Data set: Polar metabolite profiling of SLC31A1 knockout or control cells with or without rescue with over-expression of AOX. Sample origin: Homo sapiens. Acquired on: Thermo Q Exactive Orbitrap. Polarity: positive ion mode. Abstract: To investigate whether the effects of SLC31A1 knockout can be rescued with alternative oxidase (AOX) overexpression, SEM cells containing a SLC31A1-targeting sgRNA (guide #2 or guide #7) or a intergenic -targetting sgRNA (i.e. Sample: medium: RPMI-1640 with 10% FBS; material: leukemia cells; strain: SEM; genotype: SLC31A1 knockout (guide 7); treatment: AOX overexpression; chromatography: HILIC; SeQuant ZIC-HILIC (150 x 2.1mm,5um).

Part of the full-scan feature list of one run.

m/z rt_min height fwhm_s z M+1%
330.053 2.15 7.0e4 38 - -
450.320 2.15 6.1e4 24 - -
220.133 2.15 5.4e4 15 - -
136.112 2.15 5.1e4 27 - -
329.243 2.15 4.0e4 11 - -
212.165 2.18 2.7e5 27 - -
237.170 2.18 1.6e5 39 - -
230.175 2.18 1.4e5 24 - -
302.243 2.18 8.2e4 33 - -
208.170 2.18 8.2e4 43 - -
227.184 2.20 2.5e5 34 - -
193.144 2.20 1.8e5 39 - -
245.194 2.20 1.5e5 37 - -
427.094 2.20 1.4e5 18 - -
357.087 2.20 1.2e5 45 - -
516.008 2.20 1.1e5 18 - -
180.175 2.20 9.1e4 33 - -
451.062 2.20 7.3e4 18 - -
270.170 2.20 6.4e4 34 - -
219.057 2.20 6.1e4 36 - -
163.148 2.20 6.0e4 30 - -
258.170 2.20 5.0e4 15 - -
128.071 2.20 4.9e4 31 - -
803.628 2.20 4.3e4 20 - -
203.062 2.20 4.1e4 32 - -
755.531 2.20 4.0e4 14 - -
184.170 2.20 3.9e4 9 - -
300.201 2.23 1.9e5 27 - -
344.227 2.23 1.5e5 36 - -
380.036 2.23 1.4e5 29 - -
461.062 2.23 1.1e5 24 - -
224.029 2.23 1.0e5 24 - -
352.131 2.23 1.0e5 37 - -
223.140 2.23 9.2e4 17 - -
252.098 2.23 8.2e4 36 - -
250.132 2.23 6.6e4 18 - -
137.096 2.23 5.6e4 22 - -
865.641 2.23 4.4e4 11 - -
294.116 2.23 3.9e4 11 - -
230.092 2.25 1.0e5 26 - -
